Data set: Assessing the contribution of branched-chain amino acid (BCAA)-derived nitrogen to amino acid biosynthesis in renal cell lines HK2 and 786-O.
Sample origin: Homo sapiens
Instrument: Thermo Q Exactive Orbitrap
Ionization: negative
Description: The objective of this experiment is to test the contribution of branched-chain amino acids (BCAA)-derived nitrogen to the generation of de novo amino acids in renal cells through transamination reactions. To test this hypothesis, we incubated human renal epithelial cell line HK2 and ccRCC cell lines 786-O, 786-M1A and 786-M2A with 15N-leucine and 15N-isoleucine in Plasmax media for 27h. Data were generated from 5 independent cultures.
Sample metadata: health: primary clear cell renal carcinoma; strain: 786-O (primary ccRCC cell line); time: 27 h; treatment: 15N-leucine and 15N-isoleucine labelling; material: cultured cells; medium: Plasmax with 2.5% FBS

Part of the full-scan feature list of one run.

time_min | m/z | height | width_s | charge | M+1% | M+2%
8.20 | 223.797 | 3.0e5 | 71 | - | - | -
8.20 | 294.903 | 1.7e5 | 57 | - | - | -
8.20 | 225.795 | 1.7e5 | 69 | - | - | -
8.20 | 188.939 | 1.6e5 | 62 | - | - | -
8.20 | 94.993 | 7.7e4 | 30 | - | - | -
8.20 | 227.793 | 5.8e4 | 36 | - | - | -
8.20 | 163.896 | 4.8e4 | 34 | - | - | -
8.22 | 76.970 | 2.5e5 | 13 | - | - | -
8.22 | 330.860 | 7.5e4 | 69 | - | - | -
8.24 | 146.965 | 4.9e5 | 59 | - | - | -
8.27 | 96.969 | 6.0e5 | 14 | - | - | -
8.27 | 111.020 | 1.8e5 | 45 | - | - | -
8.29 | 78.919 | 1.4e5 | 48 | - | - | -
8.29 | 260.128 | 8.3e4 | 183 | - | - | -
8.29 | 311.168 | 4.7e4 | 40 | - | - | -
8.31 | 328.878 | 5.3e4 | 49 | - | - | -
8.33 | 90.971 | 3.9e5 | 21 | - | - | -
8.33 | 144.975 | 2.8e5 | 12 | - | - | -
8.33 | 101.980 | 5.1e4 | 41 | - | - | -
8.33 | 94.977 | 5.1e4 | 40 | - | - | -
8.35 | 125.900 | 7.6e5 | 88 | - | - | -
8.35 | 138.019 | 6.7e5 | 10 | - | - | -
8.35 | 129.092 | 4.4e5 | 12 | - | - | -
8.35 | 275.053 | 1.0e5 | 35 | - | - | -
8.35 | 117.928 | 1.0e5 | 69 | - | - | -
8.35 | 268.923 | 8.0e4 | 48 | - | - | -
8.37 | 116.928 | 7.8e5 | 49 | - | - | -
8.37 | 154.036 | 1.6e5 | 128 | - | - | -
8.37 | 78.919 | 1.5e5 | 41 | - | - | -
8.37 | 140.919 | 9.9e4 | 74 | - | - | -
8.37 | 191.019 | 4.8e4 | 18 | - | - | -
8.37 | 277.050 | 4.6e4 | 28 | - | - | -
8.39 | 180.812 | 1.2e5 | 122 | - | - | -
8.39 | 377.982 | 6.0e4 | 40 | - | - | -
8.39 | 239.076 | 4.7e4 | 39 | - | - | -
8.42 | 228.931 | 3.9e5 | 59 | - | - | -
8.42 | 122.967 | 1.3e5 | 85 | - | - | -
8.42 | 312.913 | 9.9e4 | 49 | - | - | -
8.42 | 302.072 | 8.1e4 | 32 | - | - | -
8.42 | 94.993 | 7.2e4 | 13 | - | - | -
8.42 | 134.973 | 4.9e4 | 52 | - | - | -
8.42 | 194.939 | 4.8e4 | 41 | - | - | -
8.44 | 162.959 | 2.8e5 | 63 | - | - | -
8.44 | 292.891 | 1.1e5 | 60 | - | - | -
8.44 | 312.010 | 6.5e4 | 59 | - | - | -
8.46 | 167.836 | 1.0e5 | 6 | - | - | -
8.46 | 166.957 | 9.4e4 | 94 | - | - | -
8.46 | 262.907 | 6.2e4 | 39 | - | - | -
8.48 | 121.029 | 7.5e5 | 31 | - | - | -
8.48 | 334.895 | 2.1e5 | 49 | - | - | -
8.48 | 310.901 | 1.8e5 | 62 | - | - | -
8.48 | 131.046 | 5.3e4 | 21 | - | - | -
8.50 | 94.038 | 1.8e5 | 159 | - | - | -
8.50 | 80.917 | 1.8e5 | 15 | - | - | -
8.50 | 252.883 | 1.7e5 | 98 | - | - | -
8.50 | 155.946 | 9.5e4 | 55 | - | - | -
8.50 | 206.949 | 9.3e4 | 63 | - | - | -
8.52 | 90.971 | 4.4e5 | 5 | - | - | -
8.52 | 216.830 | 1.9e5 | 145 | - | - | -
8.52 | 400.867 | 1.3e5 | 57 | - | - | -
8.54 | 142.917 | 1.0e5 | 74 | - | - | -
8.59 | 254.881 | 1.7e5 | 99 | - | - | -
8.59 | 244.905 | 5.0e4 | 53 | - | - | -
8.61 | 132.867 | 5.5e5 | 5 | - | - | -
8.61 | 313.930 | 3.0e5 | 64 | - | - | -
8.61 | 350.859 | 6.3e4 | 58 | - | - | -
8.63 | 76.970 | 2.8e5 | 42 | - | - | -
8.63 | 196.902 | 6.6e4 | 65 | - | - | -
8.63 | 391.907 | 5.1e4 | 40 | - | - | -
8.65 | 179.055 | 2.2e5 | 32 | - | - | -
8.65 | 258.981 | 2.1e5 | 31 | - | - | -
8.65 | 184.967 | 1.9e5 | 72 | - | - | -
8.65 | 80.916 | 1.7e5 | 13 | - | - | -
8.65 | 168.049 | 9.3e4 | 129 | - | - | -
8.65 | 332.858 | 8.8e4 | 71 | - | - | -
8.65 | 211.001 | 7.4e4 | 15 | - | - | -
8.65 | 222.914 | 7.2e4 | 55 | - | - | -
8.67 | 214.832 | 4.5e5 | 145 | - | - | -
8.67 | 114.936 | 2.1e5 | 91 | - | - | -
8.67 | 260.979 | 2.0e5 | 29 | - | - | -
8.67 | 174.961 | 7.0e4 | 51 | - | - | -
8.69 | 195.905 | 2.0e5 | 74 | - | - | -
8.69 | 333.049 | 1.3e5 | 19 | - | - | -
8.69 | 114.934 | 4.8e4 | 60 | - | - | -
8.72 | 202.032 | 1.2e5 | 13 | - | - | -
8.72 | 94.993 | 7.0e4 | 18 | - | - | -
8.72 | 314.930 | 4.6e4 | 59 | - | - | -
8.74 | 96.969 | 5.8e5 | 8 | - | - | -
8.74 | 132.867 | 5.2e5 | 32 | - | - | -
8.74 | 158.043 | 2.5e5 | 11 | - | - | -
8.74 | 176.009 | 8.9e4 | 9 | - | - | -
8.74 | 273.882 | 7.8e4 | 67 | - | - | -
8.74 | 391.953 | 5.8e4 | 8 | - | - | -
8.76 | 203.028 | 4.9e5 | 12 | 1 | 5 | -
8.76 | 245.996 | 1.2e5 | 12 | - | - | -
8.76 | 351.960 | 1.0e5 | 10 | - | - | -
8.76 | 219.185 | 8.2e4 | 10 | - | - | -
8.78 | 285.989 | 9.9e4 | 11 | - | - | -
8.78 | 180.025 | 7.2e4 | 10 | - | - | -
8.78 | 300.129 | 5.0e4 | 12 | - | - | -
